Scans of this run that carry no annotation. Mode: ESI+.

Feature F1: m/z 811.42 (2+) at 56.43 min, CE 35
665.90	7
666.58	7
680.10	49
681.06	6
723.14	7
736.62	100
737.53	12
787.88	9
788.58	9
793.21	6
1065.49	6
1164.53	14
1165.59	10
1221.58	6

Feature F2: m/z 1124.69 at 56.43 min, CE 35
863.49	3
994.59	7
995.68	6
1037.64	4
1038.79	4
1065.68	100
1066.64	91
1095.62	3
1096.66	3
1105.65	24
1106.67	23

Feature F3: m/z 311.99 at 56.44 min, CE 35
176.98	6
203.99	19
205.98	7
210.15	5
211.21	7
245.31	8
246.05	58
247.06	16
248.04	29
249.05	4
269.19	6
269.96	49
283.11	15
284.03	100

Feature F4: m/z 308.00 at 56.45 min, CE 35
175.00	8
180.12	4
201.97	28
208.15	7
209.14	9
216.10	2
222.93	2
238.04	3
244.03	83
245.07	12
265.89	51
279.99	100

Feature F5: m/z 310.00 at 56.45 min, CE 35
175.01	3
177.10	5
201.97	8
203.98	17
208.01	5
209.10	7
211.13	2
240.00	3
244.09	27
245.12	7
246.08	48
247.16	9
267.93	51
281.93	100

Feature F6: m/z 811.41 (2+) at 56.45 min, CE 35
666.06	12
680.06	49
680.96	8
722.63	12
728.07	5
736.56	100
737.50	19
788.13	20
793.27	7
1065.52	8
1164.54	16
1165.59	11
1221.57	7
1222.62	5

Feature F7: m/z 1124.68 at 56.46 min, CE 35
863.54	2
994.54	5
995.67	9
1038.66	5
1065.64	64
1066.62	100
1095.65	2
1096.70	4
1105.75	16
1106.70	22

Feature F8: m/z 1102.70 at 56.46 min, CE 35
339.20	8
485.22	21
486.20	17
607.30	10
647.31	30
648.33	13
665.28	100
666.28	41
891.39	9
892.34	13
1043.42	16
1044.43	11
1083.62	24
1084.68	25

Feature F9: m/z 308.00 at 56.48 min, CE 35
174.94	7
180.19	3
202.02	26
208.11	6
209.16	9
223.01	2
237.93	2
244.03	90
245.13	13
265.93	56
280.01	100

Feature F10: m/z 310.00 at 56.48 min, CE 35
175.06	4
177.04	6
201.92	8
204.01	17
208.19	4
209.08	5
224.89	2
240.00	3
244.05	29
245.41	10
246.08	49
247.04	8
267.99	50
282.04	100

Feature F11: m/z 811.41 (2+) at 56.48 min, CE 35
665.94	7
666.56	6
680.08	43
680.94	7
722.68	13
736.61	100
737.49	13
788.12	18
793.21	7
801.72	6
1065.47	7
1164.59	17
1165.58	11
1221.55	7

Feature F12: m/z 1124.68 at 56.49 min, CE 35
864.65	2
899.51	2
994.62	5
995.76	6
1037.74	2
1038.80	3
1065.64	56
1066.60	100
1096.75	3
1105.70	14
1106.65	25

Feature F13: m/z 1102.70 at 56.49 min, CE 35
339.13	6
485.35	23
486.42	17
607.25	6
647.32	25
648.41	21
665.26	100
666.34	66
892.33	8
893.21	6
1043.80	13
1044.60	14
1083.54	22
1084.63	34

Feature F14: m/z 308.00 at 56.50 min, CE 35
175.05	10
180.04	3
202.01	26
208.12	8
209.13	10
238.04	2
244.04	89
245.16	9
265.94	51
280.07	100

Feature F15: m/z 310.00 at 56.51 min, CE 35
175.05	3
177.11	4
202.13	9
204.02	20
208.11	5
209.05	5
211.05	2
239.99	3
244.11	27
245.10	5
246.05	56
247.15	8
267.93	54
281.97	100

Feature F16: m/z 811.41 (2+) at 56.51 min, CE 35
666.54	9
680.11	49
680.94	7
722.66	14
736.61	100
737.53	15
787.89	10
788.60	12
793.19	6
801.70	8
1065.49	6
1164.51	15
1165.52	10
1221.64	6

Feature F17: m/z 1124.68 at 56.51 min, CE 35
863.58	3
994.57	7
995.62	7
1037.65	4
1038.61	4
1065.67	100
1066.65	84
1095.61	4
1096.61	3
1105.65	23
1106.67	20

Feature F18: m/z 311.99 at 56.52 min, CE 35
177.07	6
204.00	21
206.12	8
208.22	5
210.10	6
211.14	8
245.98	64
247.08	16
248.07	36
249.06	4
269.14	6
270.06	55
283.20	18
284.04	100

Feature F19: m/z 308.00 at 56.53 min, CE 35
174.42	2
175.05	8
180.21	3
201.98	25
208.06	7
209.21	9
223.13	2
238.09	2
244.06	80
245.02	11
265.90	49
279.98	100

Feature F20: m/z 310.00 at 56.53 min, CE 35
177.00	7
202.00	10
204.09	18
208.14	5
209.11	7
210.17	3
211.22	3
240.00	3
244.06	28
245.20	6
246.10	48
247.12	7
267.95	47
281.97	100

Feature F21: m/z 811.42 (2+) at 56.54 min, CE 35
665.83	7
666.51	9
680.12	48
680.95	9
722.69	12
736.60	100
737.43	16
787.90	9
788.60	13
793.15	6
1065.50	7
1164.50	14
1165.52	11
1221.54	6

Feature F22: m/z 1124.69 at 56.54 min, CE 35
863.42	3
864.53	2
994.56	7
995.59	6
1037.68	4
1038.69	4
1065.08	5
1065.69	79
1066.65	100
1095.68	3
1096.72	4
1105.61	19
1106.62	24

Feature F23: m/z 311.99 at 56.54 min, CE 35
176.91	6
203.95	19
206.08	8
209.12	4
210.15	6
211.17	5
245.15	6
246.06	51
247.08	18
248.06	31
249.06	3
269.90	52
283.07	15
284.11	100

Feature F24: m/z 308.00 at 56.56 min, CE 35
174.92	7
180.21	2
202.09	27
208.15	8
209.19	9
216.03	2
237.99	3
244.02	85
245.12	12
265.99	46
280.04	100

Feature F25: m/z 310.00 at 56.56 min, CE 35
177.06	4
202.04	8
203.90	19
208.13	4
209.15	5
210.10	3
211.12	3
240.07	3
244.03	25
245.26	10
246.09	53
247.14	7
267.92	52
281.96	100

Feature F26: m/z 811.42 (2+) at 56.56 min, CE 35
666.25	17
680.16	55
681.00	16
722.74	13
736.65	100
737.52	30
788.23	17
788.98	7
793.22	6
802.07	7
1066.52	7
1164.58	13
1165.56	16
1166.65	6

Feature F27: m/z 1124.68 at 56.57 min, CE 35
863.46	2
898.53	2
994.55	8
995.62	6
1037.75	3
1038.69	3
1065.70	100
1066.66	92
1095.72	3
1096.68	4
1105.71	22
1106.69	24

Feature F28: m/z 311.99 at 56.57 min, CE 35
177.04	4
179.02	2
204.00	16
206.09	8
208.08	3
209.15	4
210.09	5
211.13	5
246.02	54
247.07	12
248.08	29
249.01	6
269.93	51
283.92	100

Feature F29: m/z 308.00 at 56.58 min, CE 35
175.02	11
180.16	2
202.08	24
208.12	7
209.12	8
238.05	2
244.05	87
245.12	13
265.99	49
280.08	100

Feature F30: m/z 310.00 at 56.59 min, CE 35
175.07	3
177.09	6
202.06	9
203.98	18
208.09	5
209.15	4
210.15	3
211.14	3
244.06	26
245.08	4
246.04	55
247.13	9
267.99	56
282.08	100

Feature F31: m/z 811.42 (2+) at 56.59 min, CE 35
666.08	12
679.88	28
680.55	25
722.66	13
736.59	100
737.49	13
787.90	10
788.58	10
793.44	5
801.73	5
1065.48	6
1164.55	16
1165.57	8
1221.58	6

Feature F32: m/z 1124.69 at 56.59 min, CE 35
864.56	2
899.57	2
994.52	5
995.62	7
1038.58	4
1065.66	53
1066.62	100
1095.62	2
1096.69	4
1105.78	16
1106.65	26

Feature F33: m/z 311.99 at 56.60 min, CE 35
177.07	7
204.00	23
206.09	11
209.01	3
210.15	5
211.08	7
246.03	63
247.05	15
248.00	30
249.07	5
269.41	8
270.01	48
283.22	12
284.11	100

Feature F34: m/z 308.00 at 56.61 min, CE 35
175.08	8
180.02	3
202.03	29
208.19	8
209.09	10
216.03	2
238.08	3
244.00	81
245.05	13
266.01	57
280.02	100

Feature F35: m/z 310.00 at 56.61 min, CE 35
174.99	3
176.99	6
202.05	9
203.90	21
208.11	4
209.12	8
210.17	3
211.19	3
244.04	28
245.21	9
246.04	56
247.14	7
267.95	57
282.04	100

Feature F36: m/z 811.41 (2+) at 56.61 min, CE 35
665.84	6
666.48	9
680.08	48
680.93	7
722.64	14
736.59	100
737.48	18
788.13	16
788.95	6
793.17	6
1065.53	7
1164.55	15
1165.56	10
1221.62	6

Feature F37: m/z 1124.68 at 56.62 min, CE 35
863.54	3
994.59	6
995.69	7
1037.65	4
1038.62	4
1065.69	84
1066.65	100
1095.66	3
1096.75	3
1105.72	19
1106.68	25

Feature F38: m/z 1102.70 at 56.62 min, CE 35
339.30	6
485.33	22
486.26	14
607.23	9
647.30	40
648.32	18
665.30	100
666.40	54
891.48	6
892.50	9
1043.40	13
1044.53	15
1083.56	20
1084.64	30

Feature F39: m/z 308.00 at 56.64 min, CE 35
174.97	8
180.13	2
202.09	26
208.08	8
209.07	8
223.01	3
238.11	4
244.04	77
245.16	9
265.93	49
279.98	100

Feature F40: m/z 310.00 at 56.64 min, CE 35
177.09	5
202.03	10
204.09	17
208.05	4
209.17	7
210.18	3
211.16	3
239.98	3
244.06	28
245.20	8
246.07	52
247.08	9
267.95	54
281.93	100

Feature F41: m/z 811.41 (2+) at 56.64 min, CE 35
666.09	15
680.09	48
680.97	9
722.37	5
723.02	8
736.62	100
737.46	19
788.14	18
793.12	6
794.04	5
1065.52	7
1164.50	14
1165.59	12
1221.63	6

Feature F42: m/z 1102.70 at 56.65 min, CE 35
339.21	8
485.31	20
486.28	19
607.21	11
647.27	34
648.25	25
665.28	100
666.27	70
892.47	15
971.46	9
1043.50	12
1044.44	21
1083.69	24
1084.57	42

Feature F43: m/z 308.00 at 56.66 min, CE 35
174.97	9
180.12	3
202.03	30
208.15	7
209.20	7
216.06	2
222.99	2
238.00	4
244.01	89
245.05	11
265.94	59
280.03	100

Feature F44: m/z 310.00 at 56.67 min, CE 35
175.08	4
177.07	6
202.02	12
203.97	19
208.11	4
209.05	5
210.09	3
239.94	4
244.09	31
245.30	13
246.09	56
247.11	9
267.97	60
282.05	100

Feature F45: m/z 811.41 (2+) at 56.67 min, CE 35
665.83	7
666.61	6
680.07	45
680.96	7
722.60	13
727.61	6
736.59	100
737.46	14
788.10	18
793.20	6
1065.53	7
1164.56	15
1165.58	9
1221.59	5

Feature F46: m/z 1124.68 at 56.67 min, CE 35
994.55	4
995.66	6
1037.74	3
1038.67	4
1065.66	66
1066.61	100
1095.71	2
1096.68	4
1105.78	18
1106.67	22

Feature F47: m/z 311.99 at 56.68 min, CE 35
177.04	3
179.08	3
203.97	16
205.97	9
209.09	4
210.07	4
211.21	3
245.37	3
246.05	52
247.03	12
248.01	31
249.16	3
269.95	58
283.98	100

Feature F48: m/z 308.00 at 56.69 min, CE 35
175.11	8
180.05	3
202.04	28
208.17	7
209.09	8
222.99	2
238.07	3
244.01	85
245.14	12
265.94	55
280.03	100

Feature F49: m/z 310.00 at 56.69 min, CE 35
176.98	6
202.08	11
204.05	19
208.08	6
209.16	5
211.13	3
240.02	3
244.06	31
245.36	10
246.07	56
247.09	8
267.94	55
280.93	4
282.01	100

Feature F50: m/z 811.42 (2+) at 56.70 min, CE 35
666.10	15
680.08	50
680.92	11
722.38	7
723.15	12
736.64	100
737.47	27
787.82	8
788.51	16
793.19	6
1065.49	7
1164.53	14
1165.55	14
1221.68	7

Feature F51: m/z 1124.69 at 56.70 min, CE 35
863.57	3
994.61	8
995.65	6
1037.61	3
1038.63	3
1065.64	98
1066.63	100
1095.66	4
1096.69	4
1105.65	23
1106.61	24

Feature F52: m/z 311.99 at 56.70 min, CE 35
176.98	7
203.96	21
205.97	11
210.09	6
211.13	8
245.39	7
246.10	61
247.10	16
248.08	30
249.16	5
269.04	5
269.98	54
283.09	17
283.99	100

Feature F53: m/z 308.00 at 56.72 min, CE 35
175.02	9
180.04	4
202.01	30
208.10	8
209.16	11
216.11	2
238.11	3
244.05	93
245.11	14
265.91	55
280.01	100

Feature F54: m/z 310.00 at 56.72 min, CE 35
175.05	3
177.12	4
201.99	8
203.98	19
208.20	6
209.08	7
210.09	2
211.09	3
244.06	30
245.09	6
246.06	57
247.11	10
267.92	54
281.96	100

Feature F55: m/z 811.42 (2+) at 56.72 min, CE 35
666.17	12
680.10	50
680.97	10
722.65	15
736.62	100
737.40	18
787.76	9
788.45	16
793.23	6
794.18	7
1065.56	6
1164.58	15
1165.56	13
1221.58	6

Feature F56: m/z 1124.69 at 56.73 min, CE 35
994.58	7
995.69	6
1037.57	3
1038.70	4
1065.68	87
1066.65	100
1095.67	3
1096.67	4
1105.66	19
1106.62	26

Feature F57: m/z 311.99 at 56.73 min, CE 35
177.06	4
182.09	3
203.99	16
206.00	9
208.04	3
209.31	5
210.10	5
211.11	6
246.04	58
247.30	12
248.04	29
249.11	3
269.94	53
283.99	100

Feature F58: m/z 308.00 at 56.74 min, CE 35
175.01	8
180.21	4
202.07	27
208.08	6
209.17	9
216.07	2
222.98	2
238.05	3
244.05	82
245.14	13
266.07	54
280.05	100

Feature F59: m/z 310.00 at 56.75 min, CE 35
177.04	7
202.08	10
204.08	17
208.09	5
209.08	5
210.20	3
211.20	3
240.03	3
244.11	32
245.10	4
246.03	52
247.02	6
267.92	51
282.09	100

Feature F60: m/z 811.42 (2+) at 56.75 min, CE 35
666.56	14
680.20	50
680.95	12
722.75	12
736.69	100
737.47	27
788.26	16
789.02	7
793.32	10
794.17	7
1066.51	7
1164.57	9
1165.53	16
1222.65	10

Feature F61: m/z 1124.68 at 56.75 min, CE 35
863.48	3
994.56	7
995.54	6
1037.60	2
1038.68	5
1062.80	3
1065.66	94
1066.64	100
1095.57	3
1096.74	4
1105.67	20
1106.63	26

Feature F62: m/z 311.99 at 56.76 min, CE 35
176.94	7
203.96	18
206.06	8
209.08	3
210.06	6
211.10	6
245.07	5
246.09	61
247.09	19
248.07	36
249.12	4
269.85	61
283.26	22
284.02	100

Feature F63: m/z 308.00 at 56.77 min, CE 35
175.11	7
180.09	2
202.11	26
208.13	6
209.10	9
216.02	2
223.07	2
238.12	2
244.06	82
245.12	13
265.95	50
279.97	100

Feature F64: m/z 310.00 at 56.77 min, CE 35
175.03	3
177.00	5
202.08	11
204.04	19
208.11	5
209.10	7
211.18	4
244.05	32
245.16	11
246.11	58
247.18	9
267.93	54
281.16	9
281.97	100

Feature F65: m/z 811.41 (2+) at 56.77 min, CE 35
666.11	13
679.82	25
680.45	31
722.63	11
736.64	100
737.53	12
787.92	12
788.71	14
793.21	8
794.03	5
1065.49	7
1164.59	15
1165.54	11
1221.65	7

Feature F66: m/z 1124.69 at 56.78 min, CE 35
863.54	2
864.61	2
994.60	7
995.66	7
1037.72	4
1038.70	4
1065.69	89
1066.64	100
1095.64	3
1096.70	4
1105.71	18
1106.75	26

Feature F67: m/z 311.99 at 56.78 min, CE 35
177.07	4
179.04	2
204.05	15
205.89	11
208.11	2
209.14	3
210.23	5
211.22	5
246.05	44
247.03	12
248.03	28
249.02	3
269.91	52
284.00	100

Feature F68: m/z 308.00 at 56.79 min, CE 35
175.09	9
180.18	2
202.07	26
208.11	8
209.07	8
216.13	2
238.01	4
244.09	92
245.16	12
265.94	59
280.00	100

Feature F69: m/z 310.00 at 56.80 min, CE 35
176.97	5
202.01	9
203.98	20
208.27	6
209.23	6
211.03	4
240.11	3
244.05	30
245.16	10
246.05	54
247.08	8
267.93	54
280.91	6
282.02	100

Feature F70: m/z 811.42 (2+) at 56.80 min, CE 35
666.19	8
679.82	15
680.52	39
722.72	9
736.76	100
737.47	28
787.95	5
788.66	18
793.57	9
1065.45	5
1066.51	7
1164.71	7
1165.54	17
1221.89	7

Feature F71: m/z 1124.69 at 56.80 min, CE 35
863.45	3
994.59	8
995.60	7
1037.66	3
1038.65	4
1065.61	99
1066.62	100
1095.61	4
1096.58	4
1105.65	22
1106.59	27

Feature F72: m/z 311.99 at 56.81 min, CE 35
177.07	7
203.97	20
206.13	9
210.08	7
211.16	6
245.18	6
246.11	62
247.08	18
248.05	33
249.13	4
269.15	6
270.05	52
283.18	18
284.06	100

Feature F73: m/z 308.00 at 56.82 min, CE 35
175.02	8
180.04	2
202.12	29
208.12	6
209.08	9
216.05	3
223.00	3
244.05	80
245.10	12
265.97	50
280.00	100

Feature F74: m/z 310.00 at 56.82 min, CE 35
175.05	3
177.10	5
180.04	2
202.11	10
204.07	15
208.28	4
209.13	6
210.11	2
244.07	24
245.06	3
246.06	52
247.09	8
267.96	46
281.97	100

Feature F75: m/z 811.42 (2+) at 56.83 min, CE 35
666.11	13
679.80	21
680.52	31
722.72	12
728.06	6
736.60	100
737.48	19
788.20	19
793.67	8
1065.48	6
1066.50	5
1164.52	12
1165.50	11
1221.59	6

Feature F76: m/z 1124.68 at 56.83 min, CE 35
863.53	3
864.48	2
994.58	7
995.71	6
1037.65	4
1038.70	4
1065.68	99
1066.66	100
1095.72	3
1096.75	3
1105.68	24
1106.67	24

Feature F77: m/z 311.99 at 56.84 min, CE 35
176.96	7
203.94	26
206.10	10
209.12	5
210.08	4
211.08	7
246.02	67
247.07	22
248.13	32
249.17	5
269.08	6
269.90	56
283.06	16
284.05	100

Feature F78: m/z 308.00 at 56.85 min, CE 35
174.98	9
180.20	3
202.02	31
208.10	11
209.18	8
216.09	2
222.87	2
238.01	3
244.05	92
245.13	12
265.94	54
280.02	100

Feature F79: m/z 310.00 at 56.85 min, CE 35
175.04	3
176.92	6
202.01	11
204.02	18
208.07	3
209.12	5
211.22	3
244.05	27
245.10	6
246.03	56
247.12	6
267.43	3
268.04	49
281.99	100

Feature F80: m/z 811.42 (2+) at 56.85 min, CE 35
666.42	22
680.21	54
681.01	22
722.69	13
727.93	6
736.75	100
737.59	33
788.43	21
789.29	6
793.71	11
1066.50	9
1164.55	11
1165.55	18
1222.74	10

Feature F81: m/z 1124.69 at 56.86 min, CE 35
863.63	2
994.56	7
995.66	6
1037.67	2
1038.60	4
1065.63	89
1066.61	100
1095.54	3
1096.63	3
1105.76	24
1106.77	22

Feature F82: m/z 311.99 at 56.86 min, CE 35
177.12	5
203.98	18
206.07	7
210.18	6
211.19	8
242.01	4
246.03	61
247.04	17
248.00	34
248.93	5
268.92	4
270.00	53
283.20	11
284.05	100

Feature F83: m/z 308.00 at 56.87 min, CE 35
175.05	8
180.16	3
202.01	31
208.12	8
209.06	9
216.17	2
223.09	2
238.05	3
244.10	89
245.11	11
265.95	54
279.98	100

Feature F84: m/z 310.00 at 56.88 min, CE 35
174.92	2
177.13	6
202.11	9
203.98	19
208.10	5
209.06	6
210.15	3
211.12	4
244.07	32
245.10	6
246.08	56
247.08	7
267.91	52
281.94	100

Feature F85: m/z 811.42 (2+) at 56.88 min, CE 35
666.09	19
680.13	69
680.98	16
722.92	21
736.30	76
736.98	100
788.17	29
793.30	11
1065.46	9
1066.47	7
1164.55	21
1165.56	16
1221.61	9
1222.57	7

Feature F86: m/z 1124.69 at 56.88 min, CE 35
863.54	2
994.58	8
995.71	5
1037.72	3
1038.73	3
1065.65	100
1066.64	84
1095.68	5
1096.64	3
1105.72	23
1106.66	23

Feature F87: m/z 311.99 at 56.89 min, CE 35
176.98	6
204.02	20
206.04	11
209.18	6
210.09	6
211.11	6
245.20	5
246.13	67
247.08	14
248.08	33
269.10	4
269.98	61
283.25	27
284.00	100

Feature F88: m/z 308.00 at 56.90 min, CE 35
175.01	10
180.19	3
202.05	25
208.11	8
209.10	9
223.09	2
238.10	3
244.08	90
245.16	13
266.02	51
279.99	100

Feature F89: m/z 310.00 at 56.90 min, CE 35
174.87	3
177.08	6
202.09	9
204.02	23
208.18	5
209.18	6
211.17	3
240.11	3
244.10	29
245.02	4
246.07	58
247.13	10
267.89	59
282.01	100

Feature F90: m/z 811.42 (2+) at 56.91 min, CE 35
665.81	6
666.53	8
680.14	46
680.97	8
722.68	12
736.63	100
737.44	18
787.84	6
788.55	12
793.24	7
1065.47	6
1164.49	14
1165.53	11
1222.61	5

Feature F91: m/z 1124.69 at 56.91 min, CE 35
863.47	2
898.62	2
994.59	8
995.65	6
1037.69	3
1038.71	4
1065.71	100
1066.64	94
1095.72	4
1096.67	3
1105.69	24
1106.65	22
